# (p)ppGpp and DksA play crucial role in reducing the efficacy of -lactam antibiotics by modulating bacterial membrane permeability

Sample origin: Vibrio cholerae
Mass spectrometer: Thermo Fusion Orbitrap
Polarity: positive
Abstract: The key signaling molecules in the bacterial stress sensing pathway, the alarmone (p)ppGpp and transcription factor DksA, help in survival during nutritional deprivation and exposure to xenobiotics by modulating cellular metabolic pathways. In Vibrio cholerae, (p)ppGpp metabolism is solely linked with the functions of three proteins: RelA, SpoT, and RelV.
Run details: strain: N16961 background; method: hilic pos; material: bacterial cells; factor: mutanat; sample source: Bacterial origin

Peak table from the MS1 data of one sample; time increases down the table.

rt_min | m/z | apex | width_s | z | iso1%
7.10 | 329.1726 | 1.2e4 | 12 | - | -
7.10 | 814.5876 | 1.2e4 | 9 | - | -
7.10 | 317.1150 | 1.2e4 | 12 | - | -
7.10 | 318.7838 | 1.1e4 | 9 | - | -
7.10 | 116.8910 | 1.1e4 | 16 | - | -
7.10 | 488.6762 | 1.1e4 | 9 | - | -
7.10 | 343.2246 | 9.0e3 | 12 | - | -
7.10 | 371.2559 | 7.5e3 | 11 | - | -
7.10 | 485.0736 | 7.3e3 | 9 | - | -
7.10 | 278.9518 | 7.2e3 | 23 | - | -
7.10 | 409.2717 | 5.7e3 | 19 | - | -
7.13 | 474.7835 | 6.5e4 | 7 | - | -
7.13 | 474.7649 | 6.4e4 | 9 | - | -
7.13 | 670.7188 | 6.4e4 | 7 | - | -
7.13 | 358.8137 | 6.1e4 | 7 | - | -
7.13 | 428.7958 | 6.0e4 | 7 | - | -
7.13 | 180.8715 | 5.7e4 | 11 | - | -
7.13 | 418.8537 | 5.6e4 | 5 | - | -
7.13 | 276.8505 | 5.3e4 | 7 | - | -
7.13 | 140.9364 | 5.2e4 | 9 | - | -
7.13 | 271.1306 | 5.2e4 | 14 | 1 | 14
7.13 | 348.7848 | 5.1e4 | 9 | - | -
7.13 | 266.8391 | 5.0e4 | 7 | - | -
7.13 | 608.7185 | 4.8e4 | 7 | - | -
7.13 | 456.7906 | 4.7e4 | 7 | - | -
7.13 | 124.9227 | 4.4e4 | 9 | - | -
7.13 | 634.7422 | 4.2e4 | 9 | - | -
7.13 | 672.6981 | 4.1e4 | 7 | - | -
7.13 | 388.8607 | 3.9e4 | 7 | - | -
7.13 | 534.7861 | 3.9e4 | 9 | - | -
7.13 | 572.7419 | 3.9e4 | 7 | - | -
7.13 | 336.8716 | 3.7e4 | 7 | - | -
7.13 | 376.8067 | 3.7e4 | 7 | - | -
7.13 | 432.8510 | 3.7e4 | 7 | - | -
7.13 | 414.7625 | 3.6e4 | 9 | - | -
7.13 | 304.8629 | 3.5e4 | 7 | - | -
7.13 | 350.7825 | 3.4e4 | 7 | - | -
7.13 | 512.8744 | 3.4e4 | 7 | - | -
7.13 | 446.7618 | 3.3e4 | 9 | - | -
7.13 | 406.8267 | 3.2e4 | 5 | - | -
7.13 | 636.7216 | 3.2e4 | 7 | - | -
7.13 | 674.6773 | 3.2e4 | 9 | - | -
7.13 | 294.8799 | 3.1e4 | 7 | - | -
7.13 | 376.8256 | 3.1e4 | 7 | - | -
7.13 | 476.7627 | 3.0e4 | 7 | - | -
7.13 | 114.8939 | 3.0e4 | 16 | - | -
7.13 | 336.8527 | 3.0e4 | 7 | - | -
7.13 | 194.9047 | 2.9e4 | 7 | - | -
7.13 | 510.7415 | 2.9e4 | 7 | - | -
7.13 | 534.8045 | 2.8e4 | 7 | - | -
7.13 | 674.6961 | 2.8e4 | 7 | - | -
7.13 | 516.8304 | 2.7e4 | 5 | - | -
7.13 | 278.8661 | 2.7e4 | 7 | - | -
7.13 | 610.7166 | 2.6e4 | 7 | - | -
7.13 | 268.8367 | 2.5e4 | 7 | - | -
7.13 | 772.6541 | 2.5e4 | 7 | - | -
7.13 | 574.7211 | 2.5e4 | 7 | - | -
7.13 | 360.8124 | 2.3e4 | 9 | - | -
7.13 | 654.7439 | 2.2e4 | 7 | - | -
7.13 | 636.7396 | 2.1e4 | 7 | - | -
7.13 | 448.7412 | 2.0e4 | 9 | - | -
7.13 | 168.8622 | 2.0e4 | 11 | - | -
7.13 | 434.8298 | 2.0e4 | 7 | - | -
7.13 | 536.7656 | 1.9e4 | 7 | - | -
7.13 | 448.7594 | 1.9e4 | 7 | - | -
7.13 | 210.8727 | 1.8e4 | 7 | - | -
7.13 | 710.6536 | 1.8e4 | 9 | - | -
7.13 | 810.6109 | 1.8e4 | 7 | - | -
7.13 | 404.7514 | 1.7e4 | 9 | - | -
7.13 | 512.7393 | 1.6e4 | 7 | - | -
7.13 | 392.9064 | 1.6e4 | 7 | - | -
7.13 | 79.9899 | 1.5e4 | 12 | - | -
7.13 | 450.7388 | 1.4e4 | 9 | - | -
7.13 | 506.7832 | 1.4e4 | 7 | - | -
7.13 | 712.6519 | 1.2e4 | 9 | - | -
7.13 | 548.6974 | 1.2e4 | 7 | - | -
7.13 | 436.8090 | 1.1e4 | 7 | - | -
7.13 | 618.7675 | 1.1e4 | 7 | - | -
7.13 | 650.6511 | 1.1e4 | 7 | - | -
7.13 | 748.6094 | 9.9e3 | 7 | - | -
7.13 | 616.6549 | 8.8e3 | 7 | - | -
7.13 | 273.1099 | 8.6e3 | 7 | - | -
7.13 | 457.2715 | 7.4e3 | 16 | - | -
7.16 | 138.9195 | 3.9e4 | 11 | - | -
7.16 | 454.8325 | 3.1e4 | 11 | - | -
7.16 | 610.6975 | 2.9e4 | 7 | - | -
7.16 | 478.7422 | 2.6e4 | 9 | - | -
7.16 | 416.8954 | 2.4e4 | 9 | - | -
7.16 | 483.0759 | 2.3e4 | 14 | - | -
7.16 | 289.1412 | 2.2e4 | 12 | - | -
7.16 | 416.7418 | 2.1e4 | 9 | - | -
7.16 | 458.7894 | 2.1e4 | 7 | - | -
7.16 | 676.6756 | 1.9e4 | 7 | - | -
7.16 | 774.6337 | 1.4e4 | 7 | - | -
7.16 | 357.2403 | 1.1e4 | 12 | - | -
7.16 | 456.8303 | 1.0e4 | 7 | - | -
7.16 | 400.8817 | 1.0e4 | 7 | - | -
7.16 | 750.6069 | 9.0e3 | 7 | - | -
7.19 | 356.8555 | 5.3e4 | 11 | - | -
7.19 | 314.8449 | 4.6e4 | 9 | - | -
7.19 | 276.9079 | 2.2e4 | 7 | - | -
7.19 | 396.7907 | 1.9e4 | 11 | - | -
7.22 | 204.9276 | 4.9e4 | 5 | - | -
7.22 | 306.8589 | 3.3e4 | 7 | - | -
7.25 | 292.8763 | 5.7e4 | 7 | - | -
7.28 | 80.9480 | 6.4e4 | 21 | - | -
7.28 | 542.9274 | 6.4e4 | 16 | - | -
7.28 | 504.8882 | 5.3e4 | 7 | - | -
7.28 | 202.9435 | 5.3e4 | 18 | - | -
7.28 | 215.1254 | 5.3e4 | 25 | - | -
7.28 | 142.9481 | 4.0e4 | 7 | - | -
7.31 | 624.9308 | 6.1e4 | 9 | - | -
7.31 | 269.0522 | 5.8e4 | 14 | - | -
7.31 | 602.9224 | 5.7e4 | 9 | - | -
7.31 | 432.9216 | 5.0e4 | 16 | - | -
7.31 | 164.9301 | 4.5e4 | 21 | - | -
7.31 | 187.0265 | 4.5e4 | 16 | - | -
7.31 | 469.4481 | 4.3e4 | 12 | - | -
7.31 | 630.9175 | 4.2e4 | 14 | - | -
7.31 | 788.9369 | 4.1e4 | 14 | - | -
7.31 | 604.4332 | 4.1e4 | 12 | - | -
7.31 | 105.0054 | 4.1e4 | 16 | - | -
7.31 | 645.4346 | 3.9e4 | 11 | - | -
7.31 | 564.9095 | 3.6e4 | 7 | - | -
7.31 | 246.9331 | 3.5e4 | 16 | - | -
7.31 | 510.9379 | 3.5e4 | 11 | - | -
7.31 | 870.9398 | 3.5e4 | 12 | - | -
7.31 | 186.9656 | 3.1e4 | 12 | - | -
7.31 | 448.9528 | 2.5e4 | 12 | - | -
7.31 | 104.9802 | 2.5e4 | 14 | - | -
7.33 | 686.4360 | 6.3e4 | 9 | - | -
7.33 | 768.4393 | 5.7e4 | 11 | - | -
7.33 | 794.9233 | 5.6e4 | 12 | - | -
7.33 | 502.9401 | 5.5e4 | 12 | - | -
7.33 | 706.9332 | 5.4e4 | 14 | - | -
7.33 | 186.9633 | 5.4e4 | 12 | - | -
7.33 | 902.9229 | 5.3e4 | 11 | - | -
7.33 | 186.3180 | 5.3e4 | 11 | - | -
7.33 | 924.9384 | 5.3e4 | 11 | - | -
7.33 | 270.9775 | 5.1e4 | 16 | - | -
7.33 | 187.6766 | 4.8e4 | 12 | - | -
7.33 | 809.4411 | 4.8e4 | 11 | 2 | 156
7.33 | 719.9285 | 4.6e4 | 11 | - | -
7.33 | 563.4319 | 4.6e4 | 12 | 2 | 107
7.33 | 104.9791 | 4.5e4 | 12 | - | -
7.33 | 712.9205 | 4.4e4 | 12 | - | -
7.33 | 502.9711 | 4.2e4 | 12 | - | -
7.33 | 868.9605 | 3.9e4 | 12 | - | -
7.33 | 492.9428 | 3.9e4 | 14 | - | -
7.33 | 943.9248 | 3.7e4 | 9 | - | -
7.33 | 498.9565 | 3.1e4 | 11 | - | -
7.33 | 974.9252 | 3.1e4 | 12 | - | -
7.33 | 952.9433 | 3.0e4 | 12 | - | -
7.33 | 637.9259 | 3.0e4 | 11 | - | -
7.33 | 328.9361 | 2.7e4 | 12 | - | -
7.33 | 105.0554 | 2.3e4 | 14 | - | -
7.36 | 931.9441 | 6.5e4 | 9 | - | -
7.36 | 649.9518 | 5.3e4 | 9 | - | -
7.36 | 567.9487 | 5.2e4 | 11 | - | -
7.36 | 573.4644 | 4.9e4 | 7 | - | -
7.36 | 891.4446 | 4.4e4 | 9 | 2 | 96
7.36 | 404.9731 | 3.5e4 | 11 | - | -
7.36 | 532.4625 | 3.4e4 | 9 | - | -
7.36 | 492.9599 | 3.4e4 | 11 | - | -
7.36 | 912.9557 | 3.3e4 | 9 | - | -
7.36 | 268.7384 | 3.1e4 | 14 | - | -
7.36 | 614.4657 | 2.9e4 | 9 | - | -
7.36 | 186.9713 | 2.7e4 | 16 | - | -
7.39 | 949.4862 | 6.5e4 | 7 | - | -
7.39 | 859.9737 | 6.4e4 | 9 | - | -
7.39 | 836.0120 | 6.3e4 | 7 | - | -
7.39 | 643.4867 | 5.7e4 | 9 | - | -
7.39 | 871.9539 | 5.5e4 | 9 | - | -
7.39 | 655.4667 | 5.1e4 | 7 | - | -
7.39 | 467.1021 | 5.1e4 | 16 | - | -
7.39 | 410.9571 | 4.8e4 | 12 | - | -
7.39 | 527.9781 | 4.7e4 | 11 | - | -
7.39 | 961.4671 | 4.4e4 | 9 | - | -
7.39 | 719.9730 | 4.3e4 | 7 | - | -
7.39 | 486.9766 | 4.3e4 | 11 | - | -
7.39 | 574.9628 | 4.3e4 | 11 | - | -
7.39 | 554.9998 | 3.8e4 | 11 | - | -
7.39 | 598.9902 | 3.7e4 | 11 | - | -
7.39 | 982.9792 | 3.6e4 | 7 | - | -
7.39 | 478.9793 | 3.3e4 | 9 | - | -
7.39 | 597.5127 | 3.2e4 | 7 | - | -
7.39 | 105.0026 | 2.8e4 | 16 | - | -
7.42 | 434.9629 | 6.4e4 | 16 | - | -
7.42 | 920.4652 | 6.1e4 | 7 | - | -
7.42 | 722.9420 | 5.6e4 | 12 | - | -
7.42 | 576.4787 | 5.4e4 | 7 | - | -
7.42 | 637.9710 | 5.3e4 | 9 | - | -
7.42 | 328.9542 | 4.1e4 | 14 | - | -
7.42 | 269.2570 | 4.1e4 | 11 | - | -
7.42 | 516.9666 | 4.1e4 | 14 | - | -
7.42 | 598.9690 | 2.9e4 | 14 | - | -
7.45 | 734.9229 | 6.4e4 | 14 | - | -
7.45 | 558.9364 | 6.1e4 | 12 | - | -
7.45 | 517.9350 | 5.6e4 | 14 | - | -
7.45 | 599.9376 | 5.3e4 | 12 | - | -
